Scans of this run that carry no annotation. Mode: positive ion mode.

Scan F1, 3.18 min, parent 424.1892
86.0983 → 11;
120.0844 → 6;
124.0744 → 16;
136.0766 → 6;
166.0859 → 6;
180.1021 → 69;
196.1300 → 17;
197.1342 → 6;
213.1266 → 7;
236.0575 → 7;
254.0707 → 5;
275.2094 → 6;
303.1700 → 100;
304.1759 → 14;
310.1767 → 7;
361.1221 → 5;
377.1432 → 27;
386.2724 → 5;
422.1856 → 17;
422.2298 → 9;
422.2864 → 5;
424.1944 → 7

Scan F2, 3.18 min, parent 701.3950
104.0499 → 2;
166.0689 → 2;
180.1022 → 7;
199.1808 → 3;
202.0786 → 2;
237.0985 → 2;
303.1688 → 7;
305.1360 → 2;
318.1505 → 2;
343.2028 → 2;
359.1392 → 4;
397.1053 → 3;
408.1485 → 2;
410.1686 → 3;
418.2041 → 4;
440.9592 → 2;
472.2650 → 3;
595.2719 → 2;
680.2386 → 2;
690.9828 → 3;
698.3982 → 2;
701.3911 → 100

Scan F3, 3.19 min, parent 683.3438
86.0969 → 8;
104.0518 → 10;
120.0773 → 15;
136.0765 → 6;
180.0986 → 6;
201.1236 → 6;
233.1653 → 11;
234.1681 → 7;
249.1242 → 13;
261.1643 → 14;
266.1500 → 6;
286.1216 → 6;
288.0975 → 7;
303.1751 → 8;
330.1890 → 8;
548.2453 → 10;
570.2869 → 9;
680.3607 → 12;
680.6753 → 6;
681.2672 → 7;
681.3062 → 6;
683.3463 → 100

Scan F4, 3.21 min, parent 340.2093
80.0529 → 49;
133.0845 → 83;
146.0907 → 38;
155.1001 → 54;
163.0459 → 32;
164.1052 → 35;
185.1267 → 33;
189.1007 → 34;
201.1329 → 32;
214.1035 → 31;
223.0908 → 46;
225.1553 → 49;
246.0529 → 43;
266.1087 → 37;
275.2033 → 42;
287.2060 → 100;
288.1706 → 35;
289.1411 → 31;
303.1585 → 33;
318.1491 → 48;
325.0883 → 31;
332.1833 → 31

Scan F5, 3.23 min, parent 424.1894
86.0959 → 18;
116.0717 → 10;
120.0796 → 14;
121.0828 → 7;
124.0763 → 18;
166.0856 → 13;
180.1031 → 100;
181.1005 → 9;
218.0509 → 10;
234.0635 → 8;
273.2813 → 8;
281.1213 → 11;
303.1675 → 74;
305.1682 → 9;
310.1790 → 9;
327.1337 → 19;
377.1464 → 18;
379.1602 → 16;
404.7292 → 8;
422.2184 → 12;
422.2498 → 18;
422.2864 → 8

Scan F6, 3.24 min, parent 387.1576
120.0817 → 3;
124.0784 → 2;
126.0907 → 3;
180.1021 → 100;
181.1046 → 11;
303.1721 → 11;
304.1751 → 5;
305.1857 → 18;
384.7049 → 2

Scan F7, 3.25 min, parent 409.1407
122.0747 → 21;
129.1001 → 28;
130.0656 → 19;
136.0739 → 24;
148.0712 → 22;
150.0651 → 19;
196.1358 → 21;
202.0830 → 91;
203.0836 → 20;
249.1118 → 18;
261.1653 → 32;
313.1143 → 21;
325.1456 → 70;
325.2007 → 35;
326.1536 → 23;
327.1662 → 100;
328.1764 → 28;
355.2267 → 41;
373.2466 → 21;
392.2130 → 22;
407.1938 → 24;
407.2487 → 19

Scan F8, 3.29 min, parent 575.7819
104.0535 → 28;
118.0878 → 19;
120.0803 → 100;
121.0814 → 13;
136.0782 → 17;
173.1289 → 22;
202.0873 → 12;
211.1464 → 15;
243.1316 → 12;
263.1390 → 16;
265.1563 → 40;
269.1118 → 15;
279.1275 → 11;
282.1134 → 13;
385.2211 → 35;
443.7057 → 22;
444.1997 → 13;
517.2369 → 70;
517.7380 → 28;
518.7384 → 22;
574.2642 → 13;
575.7811 → 48

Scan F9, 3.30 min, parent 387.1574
116.0690 → 4;
120.0795 → 3;
124.0750 → 5;
126.0902 → 3;
134.0963 → 5;
180.1016 → 100;
181.1040 → 8;
213.1259 → 3;
221.1030 → 2;
223.1115 → 2;
245.1277 → 5;
273.1225 → 3;
295.0123 → 2;
303.1700 → 19;
304.1763 → 3;
305.1848 → 31;
306.1919 → 3;
345.1560 → 3;
384.7076 → 9;
385.1718 → 6;
385.2073 → 8;
385.2840 → 2

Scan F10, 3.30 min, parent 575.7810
84.0452 → 13;
86.0955 → 28;
104.0515 → 13;
120.0789 → 100;
121.0874 → 16;
127.0444 → 13;
130.0645 → 14;
177.1299 → 15;
201.1211 → 14;
203.1331 → 17;
225.1781 → 20;
237.0841 → 16;
265.1542 → 26;
296.1931 → 17;
326.1689 → 16;
352.1345 → 15;
385.2232 → 33;
517.2456 → 89;
518.2429 → 35;
555.2059 → 13;
573.2955 → 13;
575.7828 → 40

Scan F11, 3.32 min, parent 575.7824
116.0685 → 14;
118.0891 → 22;
120.0793 → 100;
180.1026 → 22;
217.1310 → 11;
225.1698 → 14;
265.1522 → 53;
313.2320 → 13;
378.6973 → 14;
385.2213 → 31;
419.7420 → 12;
442.2139 → 15;
443.7072 → 23;
509.2045 → 12;
517.2423 → 41;
517.7455 → 23;
567.2920 → 14;
573.2300 → 19;
573.3605 → 16;
573.6171 → 15;
573.9522 → 14;
575.7821 → 13

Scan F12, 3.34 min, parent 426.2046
116.0710 → 3;
120.0810 → 5;
126.0910 → 3;
180.1020 → 100;
181.1061 → 12;
305.1857 → 38;
306.1908 → 6;
424.1822 → 12;
426.2092 → 3

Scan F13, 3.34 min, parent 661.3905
120.0801 → 17;
136.0736 → 5;
182.1257 → 5;
200.1378 → 5;
213.1259 → 10;
215.1402 → 60;
216.1453 → 9;
228.1298 → 6;
233.1635 → 29;
260.1255 → 5;
261.1620 → 27;
262.1597 → 9;
302.1696 → 23;
360.2199 → 5;
447.2577 → 12;
449.2650 → 5;
479.6877 → 6;
487.1733 → 5;
658.2999 → 5;
658.3674 → 8;
659.3419 → 7;
661.3944 → 100

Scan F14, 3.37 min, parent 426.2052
121.0888 → 3;
121.1049 → 4;
126.0897 → 3;
138.0935 → 4;
141.0736 → 3;
180.1023 → 100;
181.1068 → 8;
182.1134 → 4;
203.1088 → 4;
221.1260 → 3;
229.1608 → 3;
280.1227 → 3;
299.1056 → 3;
303.1742 → 3;
305.1863 → 43;
306.1914 → 8;
371.2681 → 6;
379.1523 → 3;
389.2691 → 4;
390.2702 → 4;
424.1826 → 19;
424.2728 → 3

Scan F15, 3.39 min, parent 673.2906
120.0785 → 6;
152.0424 → 4;
162.0923 → 5;
179.0837 → 4;
181.1006 → 6;
186.0875 → 5;
213.1231 → 9;
215.1381 → 4;
235.1146 → 4;
297.1596 → 4;
300.1679 → 6;
305.1784 → 5;
315.1266 → 7;
343.1677 → 28;
344.1749 → 61;
345.1772 → 11;
469.2490 → 6;
470.2686 → 5;
504.2545 → 4;
548.2037 → 15;
669.8746 → 4;
673.2922 → 100

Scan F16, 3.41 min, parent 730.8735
120.0796 → 41;
187.0767 → 9;
225.1727 → 10;
229.1093 → 10;
233.1004 → 9;
268.1659 → 11;
284.1159 → 10;
303.1702 → 16;
318.1595 → 22;
362.1733 → 9;
385.2157 → 13;
386.2230 → 16;
417.2339 → 9;
572.7917 → 9;
629.8097 → 13;
659.9898 → 10;
665.3233 → 23;
665.8224 → 15;
698.3516 → 19;
721.8651 → 16;
729.3687 → 12;
730.8744 → 100

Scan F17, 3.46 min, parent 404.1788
89.0582 → 32;
110.0700 → 21;
137.0582 → 17;
145.1024 → 15;
149.1339 → 16;
175.1117 → 18;
207.0248 → 29;
213.0994 → 16;
229.1529 → 69;
230.1180 → 31;
230.1673 → 34;
231.1126 → 16;
261.1288 → 21;
289.1195 → 32;
323.1979 → 19;
351.2302 → 16;
368.1126 → 23;
369.2359 → 21;
386.1767 → 39;
395.2016 → 18;
402.2359 → 19;
404.1751 → 100

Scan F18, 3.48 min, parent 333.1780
86.0956 → 4;
93.0777 → 4;
95.0878 → 5;
107.0495 → 6;
116.0691 → 10;
144.0811 → 5;
164.0805 → 4;
183.1189 → 5;
226.1289 → 5;
229.2088 → 4;
236.1259 → 21;
237.1286 → 9;
239.2373 → 6;
253.1361 → 5;
267.1783 → 5;
313.1924 → 6;
315.1933 → 5;
315.2318 → 6;
324.6534 → 5;
330.8425 → 4;
331.2054 → 10;
333.1796 → 100

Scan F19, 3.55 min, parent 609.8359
76.0264 → 13;
86.0955 → 54;
120.0797 → 36;
129.0653 → 19;
147.0717 → 19;
181.0997 → 28;
185.1649 → 28;
200.1375 → 14;
213.1575 → 49;
228.1371 → 17;
236.1346 → 18;
239.1047 → 14;
254.1665 → 19;
269.1213 → 14;
327.1996 → 22;
344.1756 → 25;
440.2920 → 22;
476.2190 → 19;
590.2686 → 20;
607.2905 → 26;
607.7923 → 14;
609.8326 → 100

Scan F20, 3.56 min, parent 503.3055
86.0937 → 13;
120.0799 → 29;
136.0745 → 12;
154.1631 → 9;
162.0853 → 11;
171.1110 → 12;
175.1236 → 14;
185.1626 → 11;
188.1119 → 10;
229.1574 → 39;
235.1092 → 10;
249.1372 → 10;
277.1363 → 14;
278.1376 → 11;
316.1761 → 11;
345.2249 → 11;
446.2674 → 17;
467.2792 → 10;
500.2755 → 15;
501.2624 → 10;
501.2975 → 10;
503.3109 → 100

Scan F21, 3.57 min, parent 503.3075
86.0973 → 24;
116.0715 → 25;
120.0813 → 40;
159.0893 → 30;
159.1156 → 19;
172.0759 → 30;
180.1006 → 22;
182.0747 → 24;
213.1236 → 25;
229.1508 → 79;
235.1107 → 61;
249.1341 → 25;
266.1550 → 25;
276.1313 → 19;
277.1358 → 25;
316.1642 → 50;
329.2036 → 20;
446.2713 → 37;
447.2632 → 30;
449.5291 → 24;
494.8062 → 21;
503.3105 → 100

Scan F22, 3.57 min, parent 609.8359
86.0968 → 25;
183.1124 → 18;
185.0942 → 12;
185.1636 → 22;
195.0912 → 12;
200.1488 → 12;
237.0953 → 14;
272.1674 → 12;
310.2106 → 12;
343.1633 → 28;
344.1728 → 25;
345.1718 → 11;
467.2411 → 11;
470.2612 → 12;
476.2152 → 15;
527.2166 → 12;
536.8198 → 11;
589.2737 → 18;
606.4686 → 12;
607.2801 → 12;
608.3096 → 29;
609.8339 → 100

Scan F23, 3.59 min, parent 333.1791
86.0940 → 7;
95.0669 → 5;
151.0775 → 6;
156.0701 → 4;
186.1123 → 4;
189.0681 → 4;
190.0965 → 7;
195.0458 → 4;
199.1074 → 5;
207.0680 → 5;
231.0941 → 7;
236.1252 → 21;
239.1380 → 4;
253.1183 → 5;
277.2131 → 6;
281.1295 → 7;
303.1290 → 6;
314.1628 → 6;
315.1960 → 10;
331.1708 → 5;
331.2181 → 5;
333.1797 → 100

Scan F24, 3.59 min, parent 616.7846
86.0947 → 21;
132.1004 → 43;
159.0936 → 100;
169.0945 → 23;
173.0959 → 19;
173.1385 → 19;
217.1368 → 23;
245.1269 → 36;
275.1020 → 24;
288.1349 → 19;
293.1534 → 27;
301.1525 → 37;
305.1912 → 25;
318.1794 → 63;
341.1351 → 19;
369.1775 → 19;
505.3700 → 21;
551.2328 → 22;
598.2298 → 19;
605.7579 → 24;
613.6602 → 20;
614.8156 → 21

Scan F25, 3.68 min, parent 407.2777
120.0840 → 20;
147.1189 → 37;
156.0768 → 20;
167.0786 → 20;
195.1396 → 20;
196.1250 → 16;
197.1318 → 35;
199.1540 → 22;
219.1385 → 17;
282.1217 → 17;
293.2113 → 18;
351.2427 → 21;
353.2442 → 47;
354.2794 → 17;
369.2391 → 27;
371.2607 → 100;
372.2714 → 19;
373.1664 → 15;
387.2486 → 19;
389.2722 → 53;
405.1495 → 16;
407.2747 → 41

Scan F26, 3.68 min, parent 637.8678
136.0749 → 27;
157.1000 → 13;
180.1016 → 14;
188.0764 → 11;
194.0826 → 14;
199.1814 → 20;
213.1210 → 17;
215.1149 → 15;
227.1109 → 13;
227.1752 → 65;
301.1506 → 16;
326.2433 → 31;
327.2494 → 17;
344.1849 → 30;
425.7112 → 15;
512.5578 → 11;
524.7811 → 14;
588.3881 → 16;
628.8773 → 12;
635.3305 → 14;
636.3322 → 13;
637.8690 → 100

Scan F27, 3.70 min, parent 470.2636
85.0481 → 7;
130.0454 → 7;
211.1180 → 16;
226.1440 → 10;
227.1123 → 11;
239.1432 → 9;
271.1433 → 11;
272.1517 → 9;
285.1523 → 6;
287.1668 → 9;
295.2257 → 7;
299.0510 → 8;
337.1695 → 7;
339.2128 → 7;
344.1712 → 32;
345.1820 → 51;
346.1812 → 14;
351.1847 → 7;
357.1919 → 6;
450.1147 → 9;
468.2496 → 17;
470.2682 → 100

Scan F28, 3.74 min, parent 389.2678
95.0860 → 13;
109.0991 → 28;
115.0463 → 9;
123.0772 → 21;
131.0801 → 9;
132.0471 → 10;
147.0744 → 9;
149.0302 → 12;
166.0798 → 9;
183.1153 → 13;
187.0284 → 11;
197.1342 → 13;
244.1389 → 12;
259.1697 → 10;
263.1993 → 10;
292.1970 → 11;
334.1652 → 11;
353.2450 → 48;
371.2588 → 94;
372.2585 → 21;
387.2551 → 9;
389.2705 → 100

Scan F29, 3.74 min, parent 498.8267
86.0970 → 22;
101.0698 → 15;
126.0231 → 41;
129.0666 → 27;
147.1184 → 14;
158.0899 → 16;
162.0920 → 13;
180.1019 → 13;
187.1147 → 15;
187.1440 → 50;
215.1392 → 38;
216.1378 → 16;
313.1930 → 24;
391.7260 → 16;
392.2611 → 14;
426.2688 → 20;
428.1996 → 13;
448.7916 → 25;
496.2578 → 19;
496.3043 → 15;
497.2496 → 16;
498.8247 → 100

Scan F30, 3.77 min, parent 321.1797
86.0965 → 16;
108.0786 → 29;
126.0922 → 16;
132.0990 → 16;
148.0712 → 18;
150.0901 → 54;
159.0873 → 20;
160.0753 → 13;
166.0880 → 38;
168.1030 → 50;
178.0849 → 13;
196.0964 → 17;
207.1121 → 13;
273.1613 → 15;
293.1883 → 20;
294.1936 → 13;
301.1526 → 39;
302.1601 → 21;
303.1662 → 94;
304.1822 → 26;
319.1692 → 40;
321.1777 → 100

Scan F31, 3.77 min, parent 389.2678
130.0671 → 14;
155.1123 → 19;
157.1016 → 26;
170.1108 → 18;
180.0967 → 18;
193.1232 → 22;
199.1460 → 19;
205.0925 → 18;
248.0940 → 17;
270.2004 → 14;
273.2156 → 20;
292.2010 → 15;
335.2331 → 17;
353.2098 → 21;
353.2467 → 72;
369.2345 → 16;
371.2596 → 65;
372.2559 → 17;
387.1527 → 15;
387.1799 → 22;
387.2467 → 18;
389.2712 → 100

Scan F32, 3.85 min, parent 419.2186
116.0705 → 8;
126.0891 → 7;
129.1035 → 8;
159.0932 → 7;
180.1018 → 100;
181.1052 → 22;
195.0956 → 9;
213.1206 → 9;
220.0930 → 8;
276.1263 → 8;
305.1835 → 11;
319.2251 → 20;
334.6801 → 7;
369.2424 → 8;
383.2092 → 8;
399.1963 → 8;
400.1835 → 8;
404.1542 → 7;
405.2556 → 9;
417.1216 → 19;
417.1852 → 10;
419.2176 → 15

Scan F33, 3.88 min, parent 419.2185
86.0940 → 14;
126.0919 → 6;
147.1109 → 8;
180.1015 → 100;
181.1013 → 13;
196.0857 → 6;
222.1095 → 7;
226.1278 → 6;
259.1097 → 7;
295.1420 → 29;
299.1383 → 16;
300.9813 → 6;
305.1886 → 12;
317.6993 → 6;
319.2232 → 11;
375.1902 → 6;
384.2893 → 6;
401.1588 → 8;
401.2071 → 7;
407.7245 → 6;
414.1566 → 6;
417.1851 → 6

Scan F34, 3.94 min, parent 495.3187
116.0696 → 8;
126.0220 → 13;
130.0627 → 5;
184.0723 → 16;
184.1289 → 12;
190.0849 → 5;
197.1293 → 11;
213.1231 → 100;
214.1295 → 5;
233.1348 → 8;
283.2012 → 13;
295.2347 → 6;
305.1645 → 7;
312.1897 → 23;
318.1272 → 5;
373.6669 → 5;
421.2107 → 6;
462.2547 → 6;
480.2794 → 8;
481.2693 → 5;
488.9884 → 6;
492.3177 → 5

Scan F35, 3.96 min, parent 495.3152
104.1075 → 9;
116.0687 → 11;
120.0800 → 11;
122.0757 → 6;
126.0207 → 23;
147.0674 → 10;
184.0746 → 30;
184.1297 → 6;
213.1229 → 100;
213.1584 → 9;
214.1270 → 8;
238.1275 → 6;
253.1595 → 6;
307.1108 → 7;
312.1945 → 15;
351.1893 → 9;
369.6935 → 7;
384.0979 → 7;
462.2714 → 9;
480.2819 → 18;
482.1976 → 7;
493.2581 → 7

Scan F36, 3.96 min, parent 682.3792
120.0827 → 18;
137.0633 → 14;
147.1098 → 18;
171.0778 → 15;
173.1352 → 17;
180.1011 → 34;
188.0974 → 24;
216.1015 → 30;
284.1642 → 16;
296.3594 → 14;
344.1394 → 13;
390.6725 → 15;
416.2084 → 14;
537.2712 → 13;
548.2448 → 13;
548.3558 → 23;
587.8576 → 13;
599.2663 → 14;
674.6202 → 13;
679.3716 → 18;
679.5999 → 13;
682.3805 → 100

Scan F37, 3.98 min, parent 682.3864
86.0961 → 20;
120.0775 → 28;
124.0781 → 17;
130.0650 → 21;
136.0735 → 28;
171.1172 → 25;
180.1009 → 27;
181.1022 → 25;
188.1056 → 19;
201.1224 → 17;
215.1397 → 21;
227.1036 → 17;
249.1259 → 16;
305.1923 → 17;
402.1706 → 22;
435.1843 → 18;
466.2254 → 18;
612.3078 → 19;
634.8366 → 17;
673.8655 → 17;
679.3582 → 26;
682.3806 → 100

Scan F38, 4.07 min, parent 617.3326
190.0820 → 6;
202.0813 → 9;
214.1278 → 8;
222.0661 → 5;
268.0839 → 6;
313.1427 → 5;
315.1742 → 12;
325.1463 → 6;
327.1739 → 7;
335.2262 → 5;
366.1559 → 6;
367.1524 → 7;
385.1113 → 7;
457.5290 → 5;
492.2458 → 37;
506.3262 → 5;
569.2852 → 5;
595.3572 → 5;
598.3272 → 7;
615.2454 → 10;
615.3146 → 7;
617.3267 → 100

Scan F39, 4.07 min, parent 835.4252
159.1148 → 13;
183.0785 → 7;
185.1230 → 8;
187.1089 → 17;
227.0671 → 7;
235.1489 → 8;
300.1320 → 9;
300.1955 → 20;
306.1451 → 12;
355.2564 → 18;
356.2625 → 12;
372.2626 → 9;
373.2740 → 16;
407.2816 → 12;
495.7280 → 9;
507.2190 → 7;
551.2796 → 18;
571.3076 → 9;
745.4356 → 11;
776.4060 → 8;
792.3524 → 9;
835.4352 → 100

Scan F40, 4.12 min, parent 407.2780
86.0951 → 13;
121.1017 → 14;
137.0956 → 13;
147.1142 → 16;
159.1144 → 14;
209.1204 → 12;
253.1954 → 14;
281.2333 → 14;
307.2428 → 14;
334.2152 → 12;
335.2373 → 22;
339.2189 → 13;
353.2431 → 51;
369.2393 → 14;
371.2597 → 100;
372.2602 → 35;
387.2549 → 33;
389.2693 → 27;
390.3035 → 12;
405.2355 → 23;
405.2658 → 17;
407.2791 → 21

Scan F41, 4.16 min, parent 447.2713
81.0692 → 3;
86.0977 → 3;
145.0968 → 3;
157.1027 → 2;
159.0935 → 4;
225.1633 → 3;
335.2343 → 3;
339.2267 → 3;
353.2530 → 5;
371.2591 → 4;
373.2680 → 2;
379.1952 → 3;
407.2996 → 2;
409.2155 → 4;
426.7523 → 3;
429.2968 → 2;
435.7531 → 4;
437.2604 → 3;
444.7732 → 3;
445.1761 → 4;
445.2562 → 4;
447.2726 → 100

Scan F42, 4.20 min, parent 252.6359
101.0951 → 9;
128.0275 → 10;
137.0269 → 16;
137.0602 → 21;
156.0687 → 9;
158.0629 → 13;
173.1272 → 11;
174.0811 → 10;
182.0965 → 28;
193.0372 → 13;
197.1319 → 11;
214.0522 → 10;
219.1145 → 11;
220.1065 → 10;
223.1149 → 34;
232.1220 → 27;
235.1669 → 11;
241.0681 → 15;
241.1285 → 21;
246.2373 → 11;
250.1341 → 100;
251.1305 → 42

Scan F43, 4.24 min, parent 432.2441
138.1263 → 3;
159.9573 → 3;
161.1299 → 3;
181.0597 → 3;
228.1069 → 3;
235.1315 → 4;
236.1264 → 11;
252.1153 → 4;
261.0928 → 4;
275.3257 → 3;
289.1879 → 11;
328.0866 → 3;
333.2042 → 4;
335.1914 → 20;
336.1921 → 6;
349.1575 → 5;
361.7019 → 3;
415.1940 → 4;
417.3447 → 5;
430.2622 → 5;
430.7407 → 3;
432.2451 → 100

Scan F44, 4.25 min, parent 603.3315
86.0944 → 10;
144.0813 → 24;
161.1127 → 8;
180.1019 → 10;
183.1483 → 37;
184.1464 → 9;
201.1022 → 7;
205.0974 → 12;
206.1010 → 8;
211.1390 → 14;
217.1297 → 13;
233.0950 → 12;
239.1189 → 8;
274.1915 → 19;
299.1422 → 36;
300.1433 → 8;
315.1323 → 13;
371.2445 → 38;
372.2473 → 9;
389.7341 → 7;
443.2398 → 7;
603.3328 → 100

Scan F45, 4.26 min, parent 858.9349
183.1455 → 9;
212.1006 → 13;
226.1135 → 9;
255.1378 → 14;
325.2017 → 10;
341.1414 → 9;
389.2659 → 10;
404.1454 → 10;
416.2276 → 10;
426.2248 → 18;
432.2496 → 100;
433.2492 → 41;
434.2521 → 13;
436.2102 → 13;
447.2711 → 15;
454.2241 → 25;
567.3150 → 58;
568.3175 → 24;
641.3411 → 9;
673.6769 → 10;
800.8910 → 14;
858.9373 → 26

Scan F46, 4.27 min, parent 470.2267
95.0897 → 5;
127.0885 → 8;
173.1296 → 7;
229.1545 → 5;
247.1487 → 5;
273.1981 → 6;
300.2342 → 6;
315.2024 → 5;
327.1304 → 6;
345.1440 → 100;
346.1526 → 6;
347.1533 → 8;
351.1454 → 6;
407.7362 → 5;
440.8971 → 5;
448.6759 → 5;
449.1476 → 6;
454.2182 → 7;
459.7294 → 5;
467.2769 → 14;
468.2779 → 11;
470.2283 → 67

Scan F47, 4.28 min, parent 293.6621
79.0502 → 17;
143.0835 → 33;
147.1158 → 22;
160.1175 → 27;
164.0846 → 22;
182.0759 → 24;
187.1024 → 17;
200.1059 → 29;
214.1141 → 29;
221.1385 → 18;
223.1198 → 37;
231.1143 → 35;
231.1415 → 21;
232.1242 → 100;
240.1461 → 17;
241.1263 → 29;
250.1160 → 18;
251.0920 → 19;
251.1270 → 17;
251.9082 → 20;
253.1343 → 29;
277.2135 → 23

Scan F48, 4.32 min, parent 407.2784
145.1018 → 13;
157.1009 → 11;
159.1183 → 13;
168.1395 → 16;
183.1185 → 12;
196.1363 → 19;
201.1617 → 12;
295.2033 → 23;
311.2029 → 10;
335.2395 → 12;
351.2305 → 21;
352.2416 → 11;
353.2474 → 71;
354.2537 → 18;
369.2412 → 50;
371.2580 → 97;
387.2528 → 26;
388.2556 → 20;
389.2683 → 100;
390.2751 → 23;
405.2632 → 33;
407.2812 → 66

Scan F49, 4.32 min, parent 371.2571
107.0830 → 15;
109.0992 → 14;
133.0998 → 28;
145.1008 → 15;
151.0776 → 12;
157.1026 → 32;
211.1458 → 30;
225.1596 → 19;
240.1845 → 14;
243.0896 → 14;
275.1890 → 14;
290.0866 → 15;
293.1895 → 20;
327.1447 → 12;
327.8734 → 12;
351.2119 → 16;
353.2514 → 61;
355.1990 → 17;
355.2559 → 25;
360.6758 → 13;
369.2416 → 34;
371.2620 → 100

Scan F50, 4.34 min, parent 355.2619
79.0546 → 8;
95.0875 → 5;
109.0995 → 7;
133.1012 → 7;
147.1174 → 8;
167.1061 → 7;
191.1049 → 6;
199.0868 → 7;
213.1592 → 6;
215.1774 → 5;
241.1673 → 5;
241.1993 → 6;
254.2088 → 5;
255.2064 → 5;
265.2542 → 6;
282.0738 → 6;
283.1114 → 5;
322.1509 → 5;
331.1662 → 8;
338.1815 → 4;
353.2493 → 12;
355.2645 → 100

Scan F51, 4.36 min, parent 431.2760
86.1002 → 28;
116.0732 → 28;
122.0335 → 17;
133.1022 → 17;
155.0290 → 20;
176.1506 → 26;
211.1485 → 29;
239.1492 → 30;
251.0955 → 18;
265.2288 → 17;
289.1868 → 27;
320.9662 → 22;
335.1882 → 18;
351.2261 → 28;
378.1634 → 21;
387.1268 → 17;
410.2656 → 28;
413.3043 → 40;
415.1914 → 18;
429.2980 → 19;
429.3384 → 21;
431.2772 → 100

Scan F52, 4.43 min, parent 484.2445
166.0871 → 7;
180.1018 → 8;
201.1615 → 7;
213.1624 → 6;
225.1053 → 9;
271.1393 → 9;
271.1758 → 8;
303.1686 → 14;
331.1633 → 12;
353.2339 → 6;
358.1534 → 10;
359.1589 → 100;
360.1599 → 22;
361.1652 → 6;
369.2439 → 8;
447.2750 → 7;
447.3029 → 6;
464.2824 → 7;
481.2716 → 7;
482.2501 → 10;
482.2985 → 9;
484.2466 → 29

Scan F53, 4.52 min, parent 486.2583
135.1193 → 13;
152.0698 → 51;
161.1329 → 11;
164.0811 → 10;
166.0877 → 23;
168.1032 → 11;
179.1448 → 10;
180.1013 → 100;
185.0973 → 10;
194.0809 → 59;
271.1453 → 13;
293.1852 → 23;
299.1393 → 10;
331.1673 → 11;
359.1595 → 66;
360.1644 → 27;
430.3103 → 12;
447.2709 → 14;
448.2743 → 11;
484.2085 → 10;
484.2452 → 27;
486.2555 → 67

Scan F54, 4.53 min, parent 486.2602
152.0715 → 56;
163.1116 → 14;
166.0843 → 26;
168.0998 → 49;
175.1035 → 14;
179.0821 → 16;
180.1022 → 42;
194.0800 → 37;
253.1670 → 17;
283.2019 → 14;
331.1666 → 21;
353.2504 → 21;
359.1591 → 92;
359.1953 → 17;
361.1574 → 18;
367.1766 → 17;
371.2569 → 74;
372.2696 → 28;
390.2012 → 14;
447.2640 → 22;
484.2458 → 50;
486.2622 → 100

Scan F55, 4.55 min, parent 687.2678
86.0948 → 4;
126.0900 → 4;
136.0765 → 5;
180.1012 → 44;
181.1052 → 5;
299.1389 → 100;
300.1397 → 15;
301.1553 → 6;
303.1726 → 24;
305.1774 → 5;
379.0926 → 12;
397.1081 → 28;
464.2101 → 9;
562.1672 → 6;
563.2079 → 4;
589.2996 → 41;
590.3040 → 14;
591.3117 → 16;
592.3198 → 6;
669.2599 → 6;
683.8010 → 5;
687.2673 → 4

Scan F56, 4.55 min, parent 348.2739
81.0682 → 12;
135.1162 → 15;
145.1041 → 22;
155.0869 → 12;
173.0589 → 13;
186.0213 → 16;
193.0306 → 12;
235.0995 → 17;
239.0891 → 14;
249.1638 → 13;
250.2272 → 12;
255.2034 → 12;
285.1880 → 16;
313.2107 → 13;
321.0830 → 14;
323.1619 → 15;
328.2060 → 13;
328.2447 → 19;
331.2264 → 17;
334.6821 → 17;
335.1729 → 18;
348.2711 → 100

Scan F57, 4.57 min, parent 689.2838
179.0701 → 4;
180.1017 → 49;
181.1052 → 5;
211.1470 → 3;
299.1391 → 100;
300.1422 → 17;
303.1713 → 24;
305.1837 → 15;
379.0971 → 9;
397.1046 → 33;
398.1070 → 5;
464.2181 → 11;
465.2239 → 7;
562.1920 → 6;
589.2981 → 24;
590.3044 → 12;
591.3196 → 45;
592.3174 → 13;
669.2578 → 4;
671.2828 → 8;
672.2754 → 4;
687.2719 → 6

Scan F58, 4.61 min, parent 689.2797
180.1030 → 68;
181.1082 → 9;
198.1126 → 8;
227.1136 → 7;
239.1227 → 7;
299.1069 → 7;
299.1395 → 100;
300.1431 → 24;
303.1703 → 36;
379.0952 → 11;
397.1064 → 41;
398.1125 → 13;
464.2213 → 11;
465.2170 → 7;
518.2008 → 8;
562.1844 → 11;
589.3051 → 19;
590.3075 → 10;
591.3102 → 36;
592.3167 → 8;
593.3403 → 7;
687.2632 → 19

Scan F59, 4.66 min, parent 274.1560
107.0858 → 14;
109.0536 → 7;
141.0871 → 10;
171.0945 → 10;
182.0801 → 7;
185.0479 → 7;
189.1076 → 8;
212.1257 → 6;
214.1132 → 7;
223.0893 → 10;
223.1177 → 44;
224.1211 → 11;
232.1225 → 39;
236.1395 → 9;
241.1271 → 15;
242.1296 → 7;
243.1256 → 6;
244.1300 → 10;
249.9382 → 7;
250.1332 → 100;
251.8728 → 9;
259.1422 → 54

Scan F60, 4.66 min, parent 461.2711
85.0274 → 3;
125.0872 → 3;
137.1317 → 4;
148.0713 → 3;
155.0752 → 3;
165.1075 → 2;
167.0877 → 3;
187.1503 → 3;
200.1003 → 3;
212.1578 → 3;
216.0980 → 3;
330.6665 → 3;
331.7901 → 3;
353.2417 → 3;
375.1918 → 3;
389.2520 → 45;
390.2519 → 10;
391.2596 → 3;
393.2301 → 3;
447.2180 → 3;
459.2628 → 3;
461.2679 → 100

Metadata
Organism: Mus musculus
Acquired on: maXis
Preparation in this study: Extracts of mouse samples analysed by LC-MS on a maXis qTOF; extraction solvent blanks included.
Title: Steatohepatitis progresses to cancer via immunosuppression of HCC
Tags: HCC, NAFLD, NASH
Accession: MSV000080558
